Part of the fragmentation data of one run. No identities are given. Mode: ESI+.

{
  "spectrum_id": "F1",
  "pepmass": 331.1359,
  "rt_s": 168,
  "mz": [149.0582, 287.1254, 151.0732, 137.0551, 255.1001, 105.0328, 227.1017, 189.0872, 167.0679, 181.0497, 119.0458, 285.1089, 256.1026, 288.1285, 207.1001, 179.0817, 210.0688, 209.0579, 150.0625, 163.0754, 177.0677, 300.0914, 313.1413, 122.0317, 147.1146, 166.0761, 152.0596, 193.0636, 205.0650, 253.0795, 165.0694, 191.0854, 195.0755, 301.1359, 251.1016, 169.0635],
  "RelativeIntensity": [999, 538, 516, 261, 254, 201, 190, 177, 154, 132, 107, 105, 103, 103, 100, 96, 94, 90, 87, 85, 79, 77, 77, 75, 75, 75, 71, 71, 71, 71, 70, 70, 70, 70, 68, 60]
}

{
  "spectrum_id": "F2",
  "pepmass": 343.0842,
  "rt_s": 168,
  "mz": [181.0477, 163.0730, 105.0319, 199.0579, 325.0916, 182.0505, 145.0459, 108.0188, 265.0705, 106.0351, 140.0449, 127.0352, 110.0348, 153.0538, 125.0220, 155.0688, 164.0772, 137.0593, 97.0264, 137.0244, 123.0067, 341.1892, 144.0537, 199.1113, 326.0900, 168.0578, 97.0631, 128.9833, 156.0431, 184.0612, 272.1072, 129.0578, 247.1401],
  "RelativeIntensity": [999, 345, 164, 116, 110, 58, 51, 49, 43, 41, 37, 37, 36, 34, 32, 32, 32, 31, 29, 29, 28, 26, 24, 24, 24, 23, 21, 21, 21, 21, 21, 20, 20]
}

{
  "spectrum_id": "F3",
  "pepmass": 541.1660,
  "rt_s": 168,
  "mz": [181.0478, 331.1506, 343.0995, 182.0513, 153.0512, 307.1128, 332.1526, 199.0552, 313.1342, 223.0916, 289.0995, 140.0453, 200.0578, 213.0806, 308.1187, 261.1110, 181.0853, 283.1483, 147.0761, 287.1195, 344.1022, 507.5029, 325.0903, 519.0304, 265.1050, 321.9318, 211.0895, 365.1330, 301.0910, 345.1004, 505.2002, 97.0628, 171.0629, 222.0639, 295.1143, 327.1346],
  "RelativeIntensity": [999, 226, 196, 180, 161, 152, 150, 119, 102, 93, 83, 82, 82, 82, 82, 80, 78, 74, 72, 69, 69, 67, 63, 59, 57, 57, 56, 56, 54, 54, 54, 52, 46, 46, 46, 46]
}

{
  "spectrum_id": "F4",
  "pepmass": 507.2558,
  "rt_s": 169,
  "mz": [505.1292, 181.0464, 213.1801, 153.0525, 265.1423, 283.1440, 249.1109, 441.1190, 267.1556, 203.1829, 382.6607, 109.0983, 209.0398, 236.9990, 442.1050, 125.0910, 312.1299, 343.0647, 355.1783, 503.8961, 165.0507, 196.0094, 209.1519, 222.1190, 284.1491, 336.7309, 414.0384, 137.0575, 282.0717, 392.9340, 95.0830, 108.0170, 138.0261, 177.1627, 192.0520, 217.9841],
  "RelativeIntensity": [999, 130, 74, 60, 50, 47, 46, 46, 39, 38, 35, 34, 34, 34, 33, 32, 32, 32, 32, 32, 30, 30, 30, 30, 30, 30, 30, 29, 29, 29, 28, 28, 28, 28, 28, 28]
}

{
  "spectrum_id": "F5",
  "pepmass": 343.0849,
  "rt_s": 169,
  "mz": [181.0481, 163.0728, 325.0889, 105.0320, 182.0502, 199.0574, 164.0767, 140.0451, 145.0462, 155.0676, 341.1882, 326.0925, 110.0353, 108.0203],
  "RelativeIntensity": [999, 368, 125, 124, 98, 84, 52, 48, 35, 31, 28, 24, 23, 22]
}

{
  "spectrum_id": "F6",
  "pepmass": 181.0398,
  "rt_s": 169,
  "mz": [153.0532, 123.0078, 125.0576, 171.0608, 141.0581, 108.0216, 179.1024, 123.0413, 139.0440, 145.0290, 154.0577, 165.0809, 170.9881, 179.0838, 95.0103, 138.0331, 155.1046, 155.9711, 162.0960, 97.0640, 110.0328, 113.9597, 163.0695, 107.0440, 115.0549, 117.0010],
  "RelativeIntensity": [999, 373, 307, 235, 181, 174, 174, 168, 156, 156, 156, 138, 138, 138, 132, 132, 126, 126, 126, 120, 120, 120, 120, 114, 114, 114]
}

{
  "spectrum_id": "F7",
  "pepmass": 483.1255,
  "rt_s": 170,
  "mz": [181.0477, 151.0382, 207.0640, 199.0584, 141.0501, 231.0601, 325.0928, 140.0437, 182.0520, 343.1047, 110.0328, 203.0639, 283.0754, 398.0701, 403.1477, 136.0710, 255.0760, 271.1178, 122.0347, 137.0259, 147.0785, 185.0634, 241.0688, 247.0401, 259.1022, 266.1452, 326.0846, 345.0673, 147.0375, 153.0500, 169.0464, 177.0489, 267.1581, 285.1051, 299.0935, 324.0778],
  "RelativeIntensity": [999, 148, 127, 124, 118, 118, 118, 111, 111, 111, 87, 87, 87, 84, 84, 80, 77, 77, 74, 71, 71, 71, 71, 71, 71, 71, 71, 71, 68, 68, 68, 68, 68, 68, 68, 68]
}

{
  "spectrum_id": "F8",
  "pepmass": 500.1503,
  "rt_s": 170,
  "mz": [181.0471, 343.0984, 199.0567, 153.0522, 167.0670, 325.0902, 261.1046, 182.0534, 126.0245, 415.0181, 497.1909, 110.0307, 247.0557, 283.1086, 352.2170, 361.1383, 391.1272, 105.0335, 120.0464, 263.0374, 387.2012, 171.0583, 283.1489, 373.0495, 135.0456, 140.0492, 151.0370, 175.0730, 189.0643, 209.1466, 442.1595, 482.2432, 157.0706, 168.0733, 183.0521, 230.1280],
  "RelativeIntensity": [999, 424, 354, 254, 232, 136, 118, 114, 107, 92, 92, 88, 88, 88, 88, 88, 88, 85, 85, 85, 85, 81, 81, 81, 77, 77, 77, 77, 77, 77, 77, 77, 74, 74, 74, 74]
}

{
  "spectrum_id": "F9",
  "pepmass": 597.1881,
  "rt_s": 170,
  "mz": [249.1099, 181.0485, 421.1830, 435.1627, 267.1201, 263.0858, 167.0680, 436.1649, 417.1567, 418.1546, 233.0746, 337.1035, 231.1001, 347.1432, 285.1285, 286.1231, 332.1243, 131.0826, 153.0538, 173.0585, 281.0988, 373.1684, 159.0779, 177.0881, 180.0828, 203.0639, 580.2059, 181.1275, 378.7117, 163.0714, 188.0831, 451.1921, 171.0608, 184.1476, 253.1326, 283.1443],
  "RelativeIntensity": [999, 616, 603, 603, 453, 326, 322, 318, 298, 241, 220, 220, 196, 192, 167, 155, 151, 143, 139, 139, 130, 126, 122, 122, 122, 122, 122, 118, 114, 110, 110, 110, 106, 106, 106, 106]
}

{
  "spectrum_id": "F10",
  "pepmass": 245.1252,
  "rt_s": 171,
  "mz": [125.0935, 171.0986, 189.1108, 227.1215, 97.1005, 143.1041, 211.1286, 214.0801, 183.1015, 105.0763, 121.1030, 137.0910, 197.0127, 228.1275, 135.0790, 199.0776, 229.1458, 113.0542, 209.1151, 219.0958, 99.0413, 126.0961, 155.0648, 207.1343, 212.0660, 165.0858, 183.1722, 191.1058, 226.1730, 141.0722, 153.0867, 165.1299, 173.0951, 202.1272, 91.0527, 149.0925],
  "RelativeIntensity": [999, 882, 404, 341, 248, 219, 185, 185, 156, 146, 146, 146, 136, 136, 132, 132, 127, 122, 122, 122, 117, 117, 117, 117, 117, 112, 112, 112, 112, 107, 107, 107, 107, 107, 102, 102]
}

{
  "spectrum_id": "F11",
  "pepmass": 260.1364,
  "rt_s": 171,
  "mz": [160.0592, 227.1215, 172.0590, 125.0944, 171.1036, 145.0481, 245.1358, 222.1574, 119.0319, 188.0589, 173.0638, 197.0685, 199.1084, 217.9900, 143.1032, 159.1203, 106.0347, 134.1045, 184.0558, 215.1898, 243.1152, 147.1098, 186.0785, 161.0623, 190.0678, 223.1067, 99.0433, 135.0756, 146.0507, 146.1276, 183.0296, 200.0606, 258.1653, 174.0681, 187.1708, 206.1723],
  "RelativeIntensity": [999, 375, 284, 264, 238, 208, 208, 198, 188, 188, 157, 147, 137, 137, 132, 132, 127, 127, 127, 127, 127, 122, 122, 117, 117, 117, 107, 107, 107, 107, 107, 107, 107, 101, 101, 101]
}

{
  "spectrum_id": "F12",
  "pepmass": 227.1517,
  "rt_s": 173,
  "mz": [151.1090, 209.1511, 109.0988, 127.1102, 123.0786, 191.1422, 133.1008, 149.1299, 210.1555, 151.0704, 173.1321, 169.1213, 123.1137, 127.0744, 141.0888, 125.0911, 168.1436, 207.1371, 225.1455, 163.1469, 124.0813, 121.0984, 153.0911, 149.0539, 152.1124, 211.1002, 223.0860, 125.0244, 173.0899, 137.0915, 95.0869, 99.0456, 113.0606, 181.1597, 186.1088, 107.0490],
  "RelativeIntensity": [999, 928, 671, 473, 365, 314, 238, 204, 184, 181, 161, 159, 153, 150, 150, 133, 127, 127, 127, 113, 110, 108, 105, 102, 99, 88, 85, 82, 79, 76, 74, 74, 74, 74, 74, 71]
}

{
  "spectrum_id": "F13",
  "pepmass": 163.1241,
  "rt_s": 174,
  "mz": [107.0686, 101.0936, 105.0322, 123.0808, 131.0463, 108.0721, 145.0122, 119.0533, 100.9896, 93.0295, 105.0682, 110.0599, 116.9645, 102.1018, 119.0031, 149.0720, 151.0423, 161.0523, 135.1218, 145.1246],
  "RelativeIntensity": [999, 359, 265, 96, 69, 68, 64, 54, 43, 39, 39, 39, 39, 38, 38, 38, 38, 38, 36, 26]
}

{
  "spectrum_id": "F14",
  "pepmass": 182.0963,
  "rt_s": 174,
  "mz": [163.1312, 107.0686, 164.1349, 154.0729, 131.0369, 113.0247],
  "RelativeIntensity": [999, 94, 86, 46, 30, 23]
}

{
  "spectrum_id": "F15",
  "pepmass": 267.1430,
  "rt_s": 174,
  "mz": [184.0979, 265.1408, 265.0894, 249.1066, 151.1071, 184.0748, 233.0618, 88.9692, 235.0636, 167.0182, 167.0542, 189.1209, 205.1146, 207.1012, 105.0341, 109.1004, 142.0824, 159.0803, 221.0524, 178.0530, 149.0535, 155.0736, 170.9699, 223.1246, 173.0248, 177.0833, 183.1104, 193.0784, 209.1117, 223.1722, 229.1195, 119.9724, 133.9573, 139.1074, 147.0785, 178.9972],
  "RelativeIntensity": [999, 627, 517, 364, 339, 271, 271, 254, 254, 237, 229, 229, 229, 212, 203, 203, 203, 203, 203, 195, 178, 178, 178, 178, 169, 169, 169, 169, 169, 169, 169, 161, 161, 161, 161, 161]
}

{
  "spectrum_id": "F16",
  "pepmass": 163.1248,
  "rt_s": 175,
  "mz": [107.0686, 101.0946, 105.0314, 108.0726, 102.0958, 89.0592, 139.9787, 121.1015, 145.0151, 106.0350, 128.0592, 143.1084, 103.0473, 121.0624, 136.0780, 145.1204, 139.0042, 144.9547, 135.0860],
  "RelativeIntensity": [999, 256, 255, 76, 65, 57, 54, 34, 32, 31, 31, 31, 29, 29, 29, 27, 26, 25, 20]
}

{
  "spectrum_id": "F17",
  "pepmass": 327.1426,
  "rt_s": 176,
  "mz": [163.1305, 137.0576, 163.0729, 107.0686, 295.1309, 133.0618, 164.1319, 103.0519, 151.0746, 203.1030, 121.0628, 164.0771, 145.0630, 122.0352, 296.1325, 325.1908, 285.2730, 131.0474, 169.1187, 101.0942, 177.0887, 325.1521, 189.0891, 263.1111, 175.0692, 297.1339, 149.0575, 182.0545, 247.0744, 229.0716, 163.0237, 191.0815, 139.0703, 152.0626, 245.0922, 109.0983],
  "RelativeIntensity": [999, 760, 443, 254, 245, 208, 169, 148, 147, 144, 137, 118, 114, 109, 104, 79, 77, 73, 73, 71, 68, 68, 63, 58, 57, 55, 49, 47, 47, 46, 44, 43, 41, 41, 41, 39]
}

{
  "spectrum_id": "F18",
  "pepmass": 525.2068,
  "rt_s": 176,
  "mz": [137.0577, 365.1332, 327.1565, 295.1297, 133.0607, 267.1552, 181.0478, 138.0611, 219.0962, 189.0896, 328.1618, 131.0478, 268.1575, 366.1343, 264.1606, 149.0598, 185.1147, 404.1742, 121.1008, 145.0588, 151.0736, 211.1752, 369.1637, 443.6572, 517.2156, 103.0542, 203.1075, 253.0478, 283.1209, 295.0908, 378.1625, 396.1880, 132.0358, 206.0781, 217.0809, 227.1308],
  "RelativeIntensity": [999, 926, 914, 612, 472, 442, 430, 339, 309, 291, 285, 236, 230, 230, 188, 182, 182, 176, 170, 170, 164, 164, 164, 164, 164, 151, 151, 151, 151, 151, 151, 151, 145, 145, 145, 145]
}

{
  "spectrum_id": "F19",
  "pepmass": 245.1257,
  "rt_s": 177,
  "mz": [125.0938, 171.0992, 189.1104, 227.1250, 97.0996, 126.0956, 172.1041, 153.0890, 143.1048, 107.0814, 228.1262, 135.0802, 219.0832, 109.0991, 193.0865, 141.0887, 160.0521, 201.0697, 167.1106, 185.1147, 156.9708, 175.0720, 198.1025, 211.0856, 225.1097, 227.0618, 105.0314, 147.0302, 191.1218, 209.1479, 93.0669, 111.0745, 142.0965, 152.1119, 179.1422, 190.1135],
  "RelativeIntensity": [999, 828, 711, 514, 271, 236, 191, 171, 143, 134, 106, 100, 87, 63, 59, 56, 56, 56, 54, 54, 50, 50, 50, 50, 50, 50, 48, 48, 48, 48, 46, 46, 46, 46, 46, 46]
}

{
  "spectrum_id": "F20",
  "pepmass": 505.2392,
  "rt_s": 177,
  "mz": [211.1670, 212.1721, 175.1459, 109.1007, 193.1556, 119.0828, 135.1134, 267.1541, 374.2164, 503.1497, 373.2209, 136.1150, 151.1422, 109.0609, 166.1687, 323.0671, 123.0786, 414.0787, 189.0441, 227.0648, 357.1331, 122.1049, 124.0414, 127.0384, 421.1849, 137.0962, 213.1731, 245.1344, 259.0829, 278.1320, 489.1176, 133.0960, 209.0512, 235.0947, 273.1084, 454.6798],
  "RelativeIntensity": [999, 154, 127, 125, 124, 121, 115, 78, 71, 71, 65, 46, 45, 39, 38, 37, 35, 35, 33, 33, 32, 29, 29, 29, 29, 28, 28, 28, 28, 28, 28, 27, 27, 27, 27, 27]
}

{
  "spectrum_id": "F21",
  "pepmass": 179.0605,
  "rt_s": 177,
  "mz": [147.0412, 107.0687, 163.1317, 161.0564, 119.0457, 118.0387, 105.0676, 164.1336, 154.0700, 107.0536, 162.0592, 148.0463, 146.0314, 105.0314, 115.0537, 133.0616, 101.0945, 177.0926, 151.0711, 118.0182, 126.0444, 145.0274, 123.0779, 152.0457, 110.0335, 131.0917, 134.0907, 149.0404, 130.0807, 160.0697, 163.0183, 153.0721, 159.9641, 91.0506, 125.0576, 89.0573],
  "RelativeIntensity": [999, 721, 652, 614, 454, 213, 160, 160, 136, 130, 130, 119, 116, 113, 113, 113, 107, 104, 101, 80, 80, 80, 77, 77, 74, 74, 74, 74, 71, 71, 71, 68, 68, 65, 65, 62]
}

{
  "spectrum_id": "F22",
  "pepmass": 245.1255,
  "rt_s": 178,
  "mz": [171.0993, 227.1262, 125.0937, 189.1109, 153.0884, 228.1300, 219.0880, 97.1031, 183.1036, 141.0876, 126.0946, 190.1141, 172.1001, 135.0777, 198.1809, 167.1081, 119.0942, 108.0852, 207.1316, 208.1411, 220.9944, 163.1099, 199.1916, 215.0412, 243.1835, 104.0699, 243.0998, 179.0439, 98.1016, 143.1061, 149.0453, 201.0771, 226.1423, 150.1054, 157.0481, 229.1338],
  "RelativeIntensity": [999, 693, 675, 648, 309, 276, 220, 171, 157, 153, 149, 138, 134, 127, 123, 112, 108, 104, 101, 101, 101, 97, 97, 97, 97, 93, 93, 89, 86, 86, 86, 86, 86, 82, 82, 82]
}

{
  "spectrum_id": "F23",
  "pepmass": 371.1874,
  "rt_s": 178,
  "mz": [133.0992, 191.1402, 137.0941, 209.1511, 369.2242, 149.1289, 134.1042, 192.1466, 121.0984, 207.0926, 117.0669, 369.1806, 185.1129, 122.0698, 135.0799, 174.1325, 105.0658, 335.2040, 123.0767, 173.2129, 203.1149, 235.0692, 351.2086, 104.0557, 111.0444, 225.1456, 335.1786, 117.0311, 209.1174, 278.1023, 107.0871, 115.0504, 125.0177, 175.1499, 193.1537, 197.0379],
  "RelativeIntensity": [999, 679, 513, 383, 254, 147, 133, 126, 99, 88, 78, 78, 76, 74, 74, 69, 65, 61, 59, 59, 59, 57, 57, 55, 55, 55, 55, 53, 53, 53, 50, 50, 50, 50, 50, 50]
}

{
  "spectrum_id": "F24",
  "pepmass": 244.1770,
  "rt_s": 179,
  "mz": [198.1834, 199.1835, 207.1012, 237.0999, 202.0538, 149.0939, 141.0914, 207.1411, 227.1201, 113.0554, 180.1703, 219.0846, 109.0963, 125.0946, 120.0813, 199.0637, 101.0559, 226.0746, 189.1167, 236.1111, 165.1606, 181.1288, 184.0668, 212.1038, 111.0822, 159.1129, 161.0877, 201.0756, 211.1349, 214.1064, 130.1197, 185.1242, 205.0065, 211.0771, 225.1104, 106.0698],
  "RelativeIntensity": [999, 108, 68, 50, 44, 41, 39, 37, 37, 35, 35, 35, 34, 34, 29, 29, 28, 28, 27, 27, 26, 26, 26, 26, 25, 25, 25, 25, 25, 25, 24, 24, 24, 24, 24, 23]
}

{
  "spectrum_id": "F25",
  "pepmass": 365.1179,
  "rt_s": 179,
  "mz": [236.1366, 218.1285, 148.0483, 235.0553, 149.0585, 343.0944, 219.0952, 175.0775, 225.1159, 261.1095, 170.0535, 107.0810, 115.0352, 137.0547, 139.0722, 206.1239, 231.1124, 268.0917, 187.1098, 185.1130, 196.0958, 272.1205, 355.0886, 363.2384, 133.0293, 149.0235, 209.9953, 355.1748, 105.0315, 247.1246, 251.1161, 314.1001, 320.2540, 323.1531, 323.8826, 106.0712],
  "RelativeIntensity": [999, 218, 209, 173, 133, 133, 129, 125, 117, 105, 101, 97, 97, 97, 97, 97, 97, 97, 93, 89, 89, 89, 89, 89, 85, 85, 85, 85, 81, 81, 81, 81, 81, 81, 81, 77]
}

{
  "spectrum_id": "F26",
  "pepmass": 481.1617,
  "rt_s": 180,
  "mz": [137.0576, 297.1112, 285.1103, 421.1574, 298.1168, 433.1614, 309.1124, 194.0696, 265.0829, 422.1654, 327.1258, 122.0342, 445.1563, 138.0601, 210.0615, 321.1245, 185.1080, 451.1733, 253.0816, 315.1145, 222.0643, 151.0691, 281.0909, 402.1423, 221.0595, 195.0728, 205.0633, 167.0310, 149.0623, 166.0775, 237.0909, 333.0272, 434.1653, 249.0535, 105.0335, 147.0450],
  "RelativeIntensity": [999, 515, 430, 323, 222, 219, 186, 177, 158, 146, 140, 137, 134, 125, 125, 125, 122, 122, 119, 116, 113, 110, 107, 104, 100, 94, 88, 85, 82, 82, 82, 82, 82, 79, 76, 76]
}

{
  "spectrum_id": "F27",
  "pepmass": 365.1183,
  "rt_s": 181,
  "mz": [236.1352, 235.0640, 363.0753, 363.1424, 185.1164, 254.1211, 149.0623, 189.1234, 205.0320, 266.1419, 294.1660, 174.0643, 203.0639, 238.0487, 243.0975, 121.1533, 178.0556, 186.1196, 242.1119, 305.1617, 326.2267, 347.1052, 363.3064, 105.0326, 166.9436, 281.0609, 115.0693, 131.0872, 165.0813, 185.0282, 282.1485, 302.0819, 335.0730, 120.0594, 134.9554, 147.0423],
  "RelativeIntensity": [999, 698, 698, 641, 622, 490, 471, 471, 471, 471, 471, 452, 433, 433, 433, 415, 415, 415, 415, 415, 415, 415, 415, 396, 396, 396, 377, 377, 377, 377, 377, 377, 377, 358, 358, 358]
}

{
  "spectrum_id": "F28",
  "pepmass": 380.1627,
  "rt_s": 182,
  "mz": [248.1364, 150.0629, 149.0562, 249.1417, 185.1095, 121.0644, 310.0993, 321.1067, 233.0172, 220.1587, 133.0590, 207.0953, 278.1287, 97.0667, 227.0570, 343.1779, 95.0228, 99.0571, 148.0504, 267.1353, 189.1096, 237.1415, 245.0690, 141.0910, 182.0813, 193.0340, 194.1128, 204.0027, 218.0839, 263.0782, 279.0678, 307.1862, 322.0601, 327.0458, 351.1114, 103.0461],
  "RelativeIntensity": [999, 172, 136, 118, 70, 48, 45, 40, 37, 36, 34, 34, 34, 33, 33, 33, 32, 32, 32, 32, 30, 30, 30, 29, 29, 29, 29, 29, 29, 29, 29, 29, 29, 29, 29, 28]
}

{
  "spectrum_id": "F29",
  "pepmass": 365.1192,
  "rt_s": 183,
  "mz": [363.1750, 243.0961, 271.0861, 363.1398, 119.0465, 250.1214, 265.0857, 142.0942, 171.0999, 325.1504, 345.1139, 106.0732, 108.0398, 127.1093, 163.0730, 165.0712, 305.1687, 362.1994, 110.9753, 139.1124, 227.0560, 257.0900, 273.1118, 195.1368, 231.1425, 265.2281, 303.0849, 95.0500, 123.0449, 183.1373, 198.1418, 211.0944, 221.1452, 268.1079, 185.1136, 291.1813],
  "RelativeIntensity": [999, 648, 491, 491, 456, 456, 456, 403, 403, 403, 403, 385, 385, 385, 385, 385, 385, 385, 368, 368, 368, 368, 368, 350, 350, 350, 350, 333, 333, 333, 333, 333, 333, 333, 315, 315]
}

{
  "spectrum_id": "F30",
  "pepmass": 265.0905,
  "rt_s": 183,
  "mz": [263.1210, 205.0854, 245.0718, 229.1429, 161.0959, 263.0844, 173.0602, 130.0354, 249.1448, 190.0600, 209.0772, 189.0906, 218.1016, 247.0973, 248.1413, 217.0931, 236.0896, 105.0702, 121.0615, 127.0779, 139.0745, 197.1105, 221.1216, 96.0879, 111.0885, 115.0512, 156.0581, 224.1623, 227.1645, 229.0827, 113.0543, 133.0934, 147.0426, 115.0757, 155.1070, 167.1030],
  "RelativeIntensity": [999, 610, 423, 356, 322, 322, 305, 288, 279, 246, 237, 229, 220, 220, 220, 212, 203, 195, 195, 195, 195, 195, 195, 186, 186, 186, 186, 186, 186, 186, 178, 178, 178, 169, 169, 169]
}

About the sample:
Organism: Homo sapiens
MS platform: maXis
Material: skin swab
Dataset: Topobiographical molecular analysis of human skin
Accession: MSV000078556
